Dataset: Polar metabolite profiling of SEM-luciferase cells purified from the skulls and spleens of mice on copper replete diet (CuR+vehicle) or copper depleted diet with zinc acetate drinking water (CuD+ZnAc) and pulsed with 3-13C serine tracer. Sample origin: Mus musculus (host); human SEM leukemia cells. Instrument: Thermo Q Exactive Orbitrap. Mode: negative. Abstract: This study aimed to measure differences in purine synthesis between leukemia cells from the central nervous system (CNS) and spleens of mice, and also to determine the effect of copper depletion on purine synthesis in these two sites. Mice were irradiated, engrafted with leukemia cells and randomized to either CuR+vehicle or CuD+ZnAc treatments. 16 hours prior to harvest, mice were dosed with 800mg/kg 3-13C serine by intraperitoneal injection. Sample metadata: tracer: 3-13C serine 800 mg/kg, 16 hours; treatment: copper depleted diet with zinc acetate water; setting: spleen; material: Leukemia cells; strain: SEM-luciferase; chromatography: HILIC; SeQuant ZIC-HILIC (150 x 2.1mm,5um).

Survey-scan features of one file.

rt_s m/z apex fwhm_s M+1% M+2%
624 115.077 2.5e5 60 - -
624 108.022 1.5e5 10 - -
625 263.476 1.5e6 16 24 -
625 112.988 1.4e6 28 - -
625 307.049 1.1e6 17 - -
625 735.998 7.7e5 14 - -
625 603.968 4.9e5 14 - -
625 365.085 3.5e5 25 - -
625 547.223 2.2e5 17 - -
625 139.023 2.0e5 69 - -
625 91.717 2.0e5 15 - -
626 415.038 2.2e6 15 15 -
626 437.020 1.7e6 14 20 -
626 423.054 8.7e5 16 - -
626 311.063 2.8e5 27 - -
626 172.986 2.7e5 14 - -
626 603.992 2.3e5 28 - -
626 554.080 2.3e5 6 - -
626 153.946 2.3e5 81 - -
626 101.061 2.1e5 119 - -
626 123.996 1.9e5 30 - -
626 244.971 1.8e5 22 - -
626 124.004 1.7e5 9 - -
626 273.977 1.7e5 8 - -
627 88.988 2.1e6 6 - -
627 351.039 2.0e6 21 - -
627 346.057 2.0e6 23 19 -
627 157.012 1.7e6 16 - -
627 456.994 1.3e6 13 - -
627 304.983 5.4e5 17 - -
627 89.006 5.3e5 12 - -
627 350.043 5.0e5 22 - -
627 175.033 4.4e5 9 - -
627 278.953 4.2e5 20 - -
627 158.926 4.0e5 10 - -
627 313.166 2.4e5 61 - -
627 82.961 2.1e5 8 - -
627 155.035 1.9e5 10 - -
627 269.132 1.8e5 49 - -
627 161.027 1.7e5 25 - -
